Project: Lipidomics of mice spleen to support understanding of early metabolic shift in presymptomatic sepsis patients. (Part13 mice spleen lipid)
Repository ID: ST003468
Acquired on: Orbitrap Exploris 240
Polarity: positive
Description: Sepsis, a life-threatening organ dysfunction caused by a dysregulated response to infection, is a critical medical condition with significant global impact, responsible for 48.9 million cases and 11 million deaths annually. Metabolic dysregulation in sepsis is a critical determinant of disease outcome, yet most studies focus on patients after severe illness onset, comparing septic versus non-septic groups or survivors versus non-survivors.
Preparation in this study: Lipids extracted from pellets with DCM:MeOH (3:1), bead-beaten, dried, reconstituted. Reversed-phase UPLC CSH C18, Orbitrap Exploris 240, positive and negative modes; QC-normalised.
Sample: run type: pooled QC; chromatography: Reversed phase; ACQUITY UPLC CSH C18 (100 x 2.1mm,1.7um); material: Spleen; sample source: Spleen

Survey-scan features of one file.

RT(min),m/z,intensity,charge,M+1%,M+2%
15.08,804.235,7.5e5,2,94,-
15.09,1364.434,2.5e6,1,107,-
15.09,1378.447,2.3e6,1,120,-
15.09,1297.349,1.9e6,1,95,62
15.09,1337.201,1.5e6,1,97,69
15.09,1337.243,1.5e6,1,85,61
15.09,1336.624,1.2e6,1,128,-
15.09,1336.200,1.1e6,-,-,-
15.09,1337.582,1.0e6,1,86,-
15.09,299.062,8.6e5,-,-,-
15.09,203.086,8.0e5,-,-,-
15.09,652.661,7.0e5,1,54,-
15.09,1377.447,6.4e5,-,-,-
15.09,1259.322,6.3e5,1,124,-
15.09,268.979,5.1e5,-,-,-
15.11,817.611,4.1e6,1,58,22
15.11,1454.329,1.8e6,-,-,-
15.11,833.584,1.6e6,1,58,25
15.11,868.717,1.5e6,1,69,22
15.11,795.629,1.1e6,1,68,23
15.11,920.312,9.1e5,1,90,51
15.11,1394.376,7.6e5,1,119,-
15.11,1305.312,7.1e5,1,94,-
15.12,1340.304,2.9e6,1,80,56
15.12,854.704,1.1e6,1,67,-
15.12,840.687,1.0e6,1,65,-
15.12,1459.329,1.0e6,-,-,-
15.12,1278.363,8.0e5,1,107,-
15.12,1300.340,7.7e5,-,-,-
15.13,1352.345,3.4e6,1,127,-
15.13,1357.315,1.7e6,-,-,-
15.13,1408.414,1.2e6,1,125,-
15.13,1304.315,4.8e5,-,-,-
15.15,1248.250,3.9e6,1,115,-
15.16,1232.383,5.0e5,1,106,-
15.17,1491.009,7.3e5,1,91,38
15.18,1110.360,1.5e6,1,101,96
15.18,1489.319,1.2e6,1,108,93
15.20,1440.991,1.2e6,1,86,42
15.20,1488.319,7.8e5,-,-,-
15.22,1039.358,4.7e6,1,93,62
15.22,1038.357,4.5e6,-,-,-
15.22,758.670,1.8e6,-,-,-
15.22,990.274,1.4e6,2,188,-
15.23,1467.007,4.1e6,1,91,45
15.23,1349.448,1.1e6,1,118,90
15.23,1348.448,8.4e5,-,-,-
15.24,1471.960,9.1e5,1,102,50
15.26,1356.310,1.2e6,-,-,-
15.27,841.746,4.7e6,2,125,-
15.27,841.246,2.8e6,-,-,-
15.28,359.029,5.3e5,-,-,-
15.30,1438.457,2.4e6,1,119,-
15.30,1452.466,2.1e6,1,100,-
15.30,1411.662,9.6e5,1,118,83
15.30,1410.202,7.6e5,1,138,-
15.30,1493.021,7.5e5,1,71,-
15.30,1451.458,7.2e5,-,-,-
15.30,1411.615,6.0e5,-,-,-
15.30,1278.331,5.5e5,1,109,-
15.30,1433.357,5.2e5,1,113,62
15.30,1334.338,4.9e5,1,107,-
15.31,1212.464,1.8e6,1,114,103
15.31,1188.283,7.4e5,1,117,109
15.32,1102.790,5.0e5,2,180,-
15.33,1114.298,1.4e6,1,101,100
15.33,1353.386,5.9e5,1,105,87
15.35,1427.370,2.3e6,1,124,96
15.35,1426.369,1.6e6,-,-,-
15.35,1483.433,5.8e5,-,-,-
15.36,1027.783,3.0e6,2,140,-
15.36,1027.283,1.5e6,-,-,-
15.37,994.329,5.1e5,1,98,88
15.42,1443.006,6.0e5,1,84,49
15.43,1128.316,6.9e6,1,110,108
15.43,1366.404,4.5e6,1,135,-
15.43,1185.379,1.4e6,1,100,64
15.43,1422.467,5.9e5,1,125,-
15.44,1184.378,1.2e6,-,-,-
15.46,1114.375,3.1e6,1,62,38
15.46,1112.375,2.7e6,1,104,-
15.46,1469.022,2.7e6,1,93,49
15.46,1473.977,6.8e5,1,93,51
15.50,990.774,5.2e5,2,121,-
15.51,1064.293,1.3e6,2,200,-
15.51,1495.036,5.9e5,1,90,43
15.53,1286.483,1.1e6,1,118,-
15.57,1188.313,6.8e5,1,116,-
15.61,1296.365,8.4e5,-,-,-
15.62,1440.423,2.7e6,1,142,-
15.64,1101.802,2.1e6,2,149,-
15.64,1101.302,8.8e5,-,-,-
15.66,1202.335,4.6e6,1,118,-
15.66,1258.398,8.2e5,1,117,-
15.68,1471.037,1.0e6,1,90,44
15.69,1186.394,1.5e6,1,117,-
15.70,880.718,1.7e6,1,68,23
15.70,885.674,7.1e5,1,68,-
15.70,936.781,5.4e5,1,81,-
15.75,1360.502,1.2e6,1,125,-
15.78,1138.312,7.5e5,2,211,-
15.84,844.739,6.5e5,1,64,25
15.86,1276.353,3.8e6,1,124,-
15.86,870.755,1.1e6,1,60,20
15.87,1332.416,8.0e5,1,127,-
15.87,875.710,5.0e5,1,74,25
15.88,1260.413,9.0e5,1,116,-
15.89,1175.319,5.2e5,2,224,-
15.91,896.770,1.8e6,1,71,-
15.91,901.726,8.0e5,1,67,-
15.91,917.701,6.3e5,1,66,42
15.93,705.583,6.2e6,1,46,13
15.93,1378.458,4.8e6,1,134,-
15.93,742.675,2.4e6,1,48,14
15.93,728.659,1.6e6,1,51,15
15.93,721.553,1.4e6,1,46,14
15.93,683.601,1.2e6,1,44,13
15.93,1434.520,7.3e5,1,133,-
15.94,756.690,5.2e6,1,55,16
15.98,862.270,6.8e5,2,166,-
16.01,898.773,7.0e5,-,-,-
16.05,1351.373,3.4e6,1,117,84
16.05,1350.372,2.5e6,-,-,-
16.05,1406.435,6.5e5,1,130,-
16.09,768.708,5.3e5,1,53,-
16.11,1452.477,2.8e6,1,132,-
16.12,820.739,1.0e6,1,59,16
16.12,825.695,5.3e5,1,60,18
16.13,900.279,3.3e6,2,103,-
16.13,846.755,3.0e6,1,58,21
16.13,851.710,1.4e6,1,59,19
16.13,899.280,1.4e6,-,-,-
16.13,867.685,7.9e5,1,53,25
16.13,902.821,6.2e5,1,70,21
16.13,888.802,5.0e5,1,57,22
16.16,872.771,4.5e6,1,61,22
16.16,877.726,2.2e6,1,63,21
16.16,893.701,1.4e6,1,62,27
16.16,914.818,7.9e5,1,69,29
16.17,898.786,4.0e6,1,71,-
16.17,928.833,1.6e6,1,63,20
16.17,919.716,1.1e6,1,62,26
16.19,903.741,1.9e6,1,62,22
16.19,954.848,1.4e6,1,70,30
16.19,940.833,7.3e5,1,64,26
16.23,1424.391,2.1e6,1,131,-
16.23,1481.455,6.6e5,1,117,84
16.25,1100.313,5.5e6,-,-,-
16.26,936.789,3.0e6,2,120,-
16.26,936.289,1.6e6,-,-,-
16.38,829.799,6.9e6,1,55,16
16.38,1137.322,3.9e6,2,204,-
16.38,834.754,3.6e6,1,56,16
16.38,885.861,2.2e6,1,62,19
16.38,850.728,1.8e6,1,55,20
16.39,973.298,1.5e6,2,178,-
16.39,871.846,1.2e6,1,64,19
16.39,857.830,8.2e5,1,68,20
16.40,822.755,1.1e6,1,55,27
16.40,796.739,1.0e6,1,52,20
16.40,1498.410,7.1e5,1,130,-
16.40,801.694,5.3e5,1,53,23
16.40,827.710,4.8e5,1,57,25
16.43,848.770,3.1e6,1,59,21
16.43,904.832,1.5e6,1,57,20
16.43,853.726,1.4e6,1,60,22
16.43,869.699,7.5e5,1,58,23
16.43,890.818,6.4e5,1,63,-
16.44,874.786,6.4e6,1,62,24
16.44,900.802,3.9e6,1,64,-
16.44,879.741,2.8e6,1,64,20
16.44,930.848,2.8e6,1,61,22
16.44,895.715,1.6e6,1,62,26
16.44,956.864,1.6e6,1,66,30
16.44,916.833,1.3e6,1,58,18
16.44,942.849,7.6e5,1,65,27
16.45,905.757,1.8e6,1,59,22
16.45,921.731,1.0e6,1,64,28
16.45,928.833,5.0e5,1,64,-
16.48,1174.831,5.4e6,2,157,-
16.48,1174.331,2.2e6,-,-,-
16.51,1010.808,2.1e6,2,134,-
16.51,1010.307,9.9e5,-,-,-
16.53,810.755,5.9e5,1,62,18
16.58,1211.841,3.6e6,2,170,-
16.58,1211.340,1.5e6,-,-,-
16.62,1047.817,1.5e6,2,149,-
16.62,1047.317,7.1e5,-,-,-
16.68,1248.350,9.5e5,2,241,-
16.69,855.742,9.0e5,1,52,17
16.70,876.802,2.3e6,1,64,26
16.70,850.786,1.7e6,1,57,-
16.70,824.770,1.6e6,1,61,19
16.70,881.757,1.2e6,1,57,18
16.70,932.864,1.0e6,1,65,29
16.70,880.833,9.4e5,1,57,19
16.70,829.726,8.1e5,1,60,16
16.70,906.848,7.9e5,1,65,26
16.70,897.731,5.8e5,1,63,23
16.70,918.849,5.0e5,1,56,22
